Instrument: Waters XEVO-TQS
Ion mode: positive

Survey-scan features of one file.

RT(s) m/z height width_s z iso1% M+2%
14 760.393 3.2e7 13 - - -
14 709.061 3.2e7 6 - - -
15 535.799 3.0e7 24 - - -
15 686.851 3.0e7 14 - - -
17 714.949 2.9e7 16 - - -
19 714.885 3.4e7 31 - - -
21 612.285 3.1e7 7 - - -
23 760.649 2.8e7 9 - - -
24 686.467 3.2e7 30 - - -
25 535.671 2.9e7 11 - - -
30 535.927 3.1e7 19 - - -
30 760.521 3.0e7 15 - - -
32 327.142 3.6e7 58 - - -
33 834.191 3.0e7 8 - - -
35 240.223 3.2e7 18 - - -
37 686.723 3.0e7 9 - - -
38 239.903 3.4e7 26 - - -
39 686.595 3.0e7 22 - - -
39 686.787 2.9e7 8 - - -
41 326.310 3.0e7 10 - - -
41 535.927 2.9e7 10 - - -
42 714.501 3.6e7 35 - - -
42 834.127 3.3e7 30 - - -
43 760.649 2.9e7 9 - - -
47 760.393 3.0e7 25 - - -
51 834.191 3.1e7 11 - - -
51 694.340 3.1e7 15 - - -
51 686.659 3.0e7 18 - - -
54 834.255 3.0e7 8 - - -
55 331.431 3.3e7 9 - - -
56 714.693 3.4e7 35 - - -
58 714.501 3.3e7 17 - - -
58 515.701 3.1e7 21 - - -
58 535.863 3.0e7 7 - - -
62 760.585 3.1e7 21 - - -
64 714.885 3.1e7 16 - - -
65 734.023 3.1e7 16 - - -
66 362.537 3.3e7 38 - - -
69 686.531 3.4e7 53 - - -
70 686.787 2.8e7 7 - - -
71 714.629 3.2e7 14 - - -
74 709.061 4.7e7 53 - - -
74 515.701 3.2e7 14 - - -
77 239.711 2.6e7 6 - - -
78 240.095 3.6e7 69 - - -
78 240.223 3.3e7 32 - - -
78 239.839 3.3e7 7 - - -
79 388.011 2.3e7 6 - - -
80 240.287 3.0e7 14 - - -
80 388.267 2.7e7 5 - - -
85 452.720 1.3e8 21 - - -
86 452.912 1.3e8 21 - - -
86 452.976 1.3e8 19 - - -
86 453.040 1.3e8 19 - - -
86 453.104 1.3e8 18 - - -
86 453.168 1.3e8 17 - - -
86 453.232 1.3e8 16 - - -
86 453.296 1.3e8 13 - - -
86 453.360 1.3e8 11 - - -
86 148.632 1.3e8 21 - - -
86 149.144 1.3e8 22 - - -
86 149.080 1.3e8 23 - - -
86 149.016 1.3e8 23 - - -
86 148.952 1.3e8 24 - - -
86 148.888 1.3e8 23 - - -
86 148.824 1.3e8 23 - - -
86 148.760 1.3e8 24 - - -
86 452.848 1.3e8 21 - - -
86 452.784 1.3e8 21 - - -
86 452.400 1.3e8 17 - - -
86 452.464 1.3e8 18 - - -
86 452.528 1.3e8 19 - - -
86 452.592 1.3e8 19 - - -
86 452.656 1.3e8 19 - - -
86 148.696 1.3e8 22 - - -
86 148.568 1.3e8 21 - - -
86 148.504 1.3e8 19 - - -
86 452.336 1.3e8 14 - - -
86 148.440 1.3e8 17 - - -
86 415.021 1.3e8 6 - - -
86 414.957 1.3e8 6 - - -
86 149.208 1.3e8 21 - - -
86 414.829 1.3e8 6 - - -
86 414.765 1.3e8 6 - - -
86 414.893 1.3e8 6 - - -
86 415.085 1.2e8 6 - - -
86 415.149 1.2e8 6 - - -
86 414.637 1.2e8 6 - - -
86 414.701 1.2e8 6 - - -
86 453.424 1.2e8 7 - - -
86 453.488 1.1e8 6 - - -
86 415.213 1.1e8 6 - - -
86 414.573 1.0e8 6 - - -
86 453.552 9.5e7 7 - - -
86 453.616 9.4e7 7 - - -
86 453.680 9.4e7 6 - - -
86 414.509 9.3e7 6 - - -
86 453.872 9.3e7 7 - - -
86 415.277 9.3e7 6 - - -
86 454.000 9.1e7 7 - - -
86 453.744 9.0e7 7 - - -
86 149.272 8.9e7 16 - - -
86 453.936 8.9e7 7 - - -
86 453.808 8.7e7 7 - - -
86 454.064 8.7e7 7 - - -
86 452.272 8.4e7 7 - - -
86 454.128 8.0e7 6 - - -
86 148.376 7.9e7 7 - - -
86 414.445 7.6e7 6 - - -
86 454.192 7.1e7 7 - - -
86 415.341 6.6e7 8 - - -
86 454.256 5.8e7 8 - - -
86 454.320 5.3e7 11 - - -
86 760.073 3.6e7 11 - - -
87 610.557 6.4e7 11 - - -
87 611.645 4.6e7 9 - - -
87 611.453 4.3e7 8 - - -
87 612.029 4.0e7 8 - - -
87 686.211 4.0e7 8 - - -
87 683.203 3.7e7 11 - - -
87 612.093 3.6e7 8 - - -
89 487.539 4.3e7 19 - - -
90 305.572 3.6e7 8 - - -
90 326.374 3.3e7 16 - - -
90 388.011 2.9e7 6 - - -
90 388.203 2.7e7 7 - - -
90 387.947 2.7e7 5 - - -
91 334.567 5.7e7 11 - - -
91 240.095 5.2e7 9 - - -
91 240.031 5.0e7 10 - - -
91 240.287 5.0e7 10 - - -
91 239.903 4.7e7 11 - - -
91 239.967 4.6e7 9 - - -
91 239.839 4.4e7 11 - - -
91 239.775 4.3e7 11 - - -
91 362.537 4.2e7 11 - - -
91 240.351 4.2e7 9 - - -
91 239.711 4.0e7 8 - - -
91 239.647 3.3e7 8 - - -
91 388.075 2.9e7 7 - - -
93 240.223 5.7e7 10 - - -
93 240.159 4.8e7 9 - - -
93 240.415 3.5e7 7 - - -
95 331.431 4.0e7 13 - - -
106 750.664 4.2e7 33 - - -
106 751.112 3.5e7 25 - - -
106 750.280 2.6e7 9 - - -
107 750.536 3.9e7 31 - - -
112 750.792 4.6e7 32 - - -
112 750.920 4.4e7 31 - - -
112 750.728 3.9e7 34 - - -
112 751.048 3.5e7 26 - - -
112 751.176 3.2e7 19 - - -
112 751.240 2.9e7 18 - - -
112 751.304 2.5e7 9 - - -
113 832.975 4.7e7 104 - - -
113 750.856 4.5e7 32 - - -
113 750.600 3.8e7 33 - - -
113 750.472 3.7e7 29 - - -
113 750.984 3.7e7 31 - - -
113 750.408 3.5e7 29 - - -
113 750.344 3.1e7 23 - - -
113 834.767 2.4e7 9 - - -
114 833.423 4.4e7 102 - - -
114 834.575 2.5e7 21 - - -
114 326.374 2.3e7 6 - - -
117 833.295 4.5e7 106 - - -
117 834.063 3.5e7 67 - - -
117 834.191 3.5e7 49 - - -
117 686.851 2.8e7 29 - - -
118 833.999 3.7e7 83 - - -
118 834.127 3.6e7 56 - - -
118 834.383 2.8e7 27 - - -
118 834.639 2.5e7 15 - - -
118 686.979 2.5e7 9 - - -
118 834.831 2.5e7 13 - - -
119 832.911 4.7e7 106 - - -
119 833.551 4.4e7 99 - - -
119 834.255 3.4e7 37 - - -
119 535.735 2.7e7 19 - - -
119 714.309 2.7e7 15 - - -
119 834.511 2.5e7 10 - - -
120 833.167 4.2e7 105 - - -
120 686.595 3.0e7 37 - - -
120 535.863 2.7e7 16 - - -
120 834.447 2.6e7 7 - - -
121 733.767 4.3e7 80 - - -
121 733.895 4.2e7 80 - - -
121 712.261 3.6e7 75 - - -
121 734.023 3.3e7 34 - - -
121 535.607 2.8e7 18 - - -
121 535.991 2.7e7 8 - - -
122 733.511 5.3e7 82 - - -
122 733.639 5.1e7 88 - - -
122 712.197 4.6e7 118 - - -
122 733.831 4.4e7 83 - - -
122 733.959 4.1e7 72 - - -
122 714.565 3.5e7 33 - - -
122 714.373 3.2e7 21 - - -
122 760.649 3.0e7 29 - - -
123 714.629 3.7e7 26 - - -
123 714.885 3.6e7 25 - - -
123 714.501 3.6e7 24 - - -
123 714.757 3.6e7 26 - - -
123 714.693 3.5e7 29 - - -
123 714.949 3.3e7 24 - - -
123 686.787 3.2e7 25 - - -
123 712.325 3.0e7 27 - - -
123 535.799 2.8e7 14 - - -
125 832.783 4.9e7 107 - - -
125 694.276 3.8e7 71 - - -
125 714.821 3.6e7 23 - - -
125 694.340 3.3e7 42 - - -
125 692.099 3.3e7 16 - - -
125 834.319 3.0e7 35 - - -
125 535.671 2.7e7 16 - - -
126 833.807 4.6e7 102 - - -
126 833.743 4.5e7 101 - - -
126 715.013 3.1e7 18 - - -
126 686.403 3.1e7 53 - - -
127 513.589 4.5e7 78 - - -
127 326.694 3.8e7 88 - - -
127 714.437 3.3e7 23 - - -
127 831.182 2.9e7 19 - - -
127 686.723 2.9e7 26 - - -
128 487.539 4.0e7 47 - - -
128 760.457 3.0e7 43 - - -
128 760.969 2.9e7 18 - - -
129 757.193 3.6e7 65 - - -
129 515.701 3.6e7 22 - - -
129 760.841 2.9e7 32 - - -
129 487.603 2.9e7 10 - - -
130 709.061 3.7e7 46 - - -
130 459.633 3.5e7 15 - - -
130 760.521 3.1e7 48 - - -
131 833.679 4.4e7 102 - - -
131 833.935 4.2e7 91 - - -
131 760.713 3.2e7 31 - - -
133 734.087 2.9e7 18 - - -
133 760.585 2.9e7 41 - - -
133 694.404 2.8e7 23 - - -
134 694.212 4.6e7 104 - - -
134 733.703 4.5e7 102 - - -
134 686.915 2.8e7 27 - - -
135 760.777 3.0e7 33 - - -
136 686.659 3.1e7 35 - - -
137 686.467 3.2e7 41 - - -
138 612.221 3.2e7 31 - - -
141 326.310 3.0e7 16 - - -
144 239.967 3.4e7 9 - - -
145 239.839 3.3e7 6 - - -
150 240.287 3.1e7 10 - - -
151 287.907 4.3e7 15 - - -
152 288.035 4.8e7 15 - - -
153 288.099 4.8e7 14 - - -
153 288.163 4.7e7 15 - - -
153 287.971 4.4e7 14 - - -
153 288.291 4.3e7 13 - - -
153 288.355 4.1e7 13 - - -
154 287.779 3.9e7 11 - - -
154 515.701 3.1e7 8 - - -
155 288.419 3.1e7 8 - - -
157 760.009 4.8e7 109 - - -
157 288.227 4.4e7 15 - - -
157 287.843 4.1e7 13 - - -
157 287.715 3.6e7 10 - - -
162 834.127 2.8e7 6 - - -
166 331.431 4.1e7 25 - - -
167 709.061 3.4e7 15 - - -
168 326.950 3.7e7 86 - - -
168 327.142 3.3e7 63 - - -
170 326.758 3.9e7 85 - - -
173 760.329 3.6e7 81 - - -
174 760.265 3.9e7 88 - - -
175 833.871 4.5e7 96 - - -
176 459.633 3.4e7 8 - - -
177 131.991 4.1e7 6 - - -
177 686.403 4.0e7 26 - - -
179 326.502 4.1e7 99 - - -
179 326.374 4.0e7 62 - - -
179 327.078 3.5e7 94 - - -
180 760.137 4.4e7 101 - - -
180 760.201 4.2e7 99 - - -
187 612.349 4.8e7 27 - - -
188 612.157 6.1e7 76 - - -
188 609.213 6.0e7 71 - - -
188 760.073 4.8e7 103 - - -
188 326.566 3.7e7 101 - - -
190 535.735 6.5e7 51 - - -
190 362.537 3.8e7 58 - - -
190 536.375 3.8e7 14 - - -
192 831.439 6.0e7 107 - - -
192 832.079 5.6e7 107 - - -
192 612.285 5.1e7 43 - - -
192 240.287 4.7e7 45 - - -
193 831.887 6.9e7 109 - - -
193 831.631 6.8e7 109 - - -
193 831.503 6.3e7 110 - - -
193 831.311 5.8e7 102 - - -
193 459.569 5.3e7 90 - - -
193 833.615 4.4e7 104 - - -
193 833.359 4.4e7 104 - - -
193 831.182 4.4e7 6 - - -
193 833.039 4.3e7 101 - - -
194 832.207 5.8e7 107 - - -
194 831.375 5.7e7 103 - - -
194 832.079 5.6e7 107 - - -
194 831.247 5.1e7 98 - - -
194 833.231 4.5e7 102 - - -
194 833.487 4.2e7 103 - - -
196 239.903 4.5e7 25 - - -
198 536.055 5.8e7 46 - - -
198 240.159 5.0e7 66 - - -
198 487.475 4.9e7 107 - - -
199 535.415 5.6e7 40 - - -
199 240.223 5.0e7 66 - - -
199 240.031 5.0e7 67 - - -
199 240.095 4.7e7 66 - - -
199 334.567 4.5e7 70 - - -
200 239.839 4.5e7 50 - - -
201 535.927 6.6e7 49 - - -
201 535.991 6.5e7 47 - - -
202 751.688 1.3e8 23 - - -
202 751.752 1.3e8 23 - - -
202 536.183 4.9e7 38 - - -
203 751.496 1.3e8 23 - - -
203 751.560 1.3e8 23 - - -
203 751.624 1.3e8 23 - - -
203 751.816 1.3e8 23 - - -
203 751.880 1.3e8 23 - - -
203 751.944 1.3e8 22 - - -
203 752.008 1.3e8 22 - - -
203 136.023 1.1e8 8 - - -
203 135.831 1.1e8 6 - - -
203 136.087 1.0e8 7 - - -
203 135.959 1.0e8 5 - - -
203 135.767 9.9e7 5 - - -
203 135.703 9.7e7 5 - - -
203 136.151 9.5e7 7 - - -
203 135.639 9.0e7 5 - - -
203 136.215 8.7e7 5 - - -
203 535.863 6.7e7 53 - - -
203 535.799 6.7e7 46 - - -
203 535.607 6.4e7 46 - - -
203 535.479 5.9e7 46 - - -
203 536.119 5.5e7 40 - - -
203 536.247 4.9e7 35 - - -
203 239.967 4.8e7 54 - - -
203 535.351 4.6e7 37 - - -
204 751.432 1.3e8 22 - - -
204 751.368 1.3e8 21 - - -
204 752.072 1.3e8 21 - - -
204 752.136 1.3e8 19 - - -
204 827.726 1.3e8 6 - - -
204 827.534 1.2e8 7 - - -
204 827.790 1.2e8 7 - - -
204 827.662 1.2e8 6 - - -
204 827.854 1.2e8 7 - - -
204 827.598 1.1e8 7 - - -
204 827.470 1.1e8 7 - - -
204 827.918 1.1e8 7 - - -
204 827.982 1.1e8 7 - - -
204 827.406 1.0e8 6 - - -
204 828.046 9.7e7 6 - - -
204 827.342 9.2e7 5 - - -
204 828.110 8.8e7 6 - - -
204 828.174 8.6e7 7 - - -
204 827.278 8.6e7 5 - - -
204 828.302 8.0e7 5 - - -
204 828.238 8.0e7 5 - - -
204 535.671 6.4e7 47 - - -
204 535.543 6.3e7 50 - - -
204 612.221 5.8e7 61 - - -
206 751.304 1.3e8 18 - - -
206 752.264 1.3e8 17 - - -
206 752.584 1.3e8 15 - - -
206 752.328 1.3e8 16 - - -
206 752.200 1.3e8 18 - - -
206 752.392 1.3e8 16 - - -
207 753.160 1.3e8 8 - - -
207 753.224 1.3e8 7 - - -
207 751.240 1.3e8 15 - - -
207 753.096 1.3e8 10 - - -
207 752.648 1.3e8 15 - - -
207 752.520 1.3e8 15 - - -
207 752.904 1.3e8 11 - - -
207 752.456 1.3e8 15 - - -
207 753.032 1.3e8 10 - - -
207 752.968 1.3e8 11 - - -
207 752.712 1.3e8 14 - - -
207 752.776 1.3e8 13 - - -
207 752.840 1.3e8 14 - - -
208 751.176 1.3e8 9 - - -
208 753.288 1.3e8 7 - - -
208 753.352 1.3e8 7 - - -
208 753.416 1.3e8 6 - - -
208 753.480 1.3e8 6 - - -
208 753.544 1.3e8 5 - - -
208 753.608 1.3e8 5 - - -
208 751.112 1.2e8 5 - - -
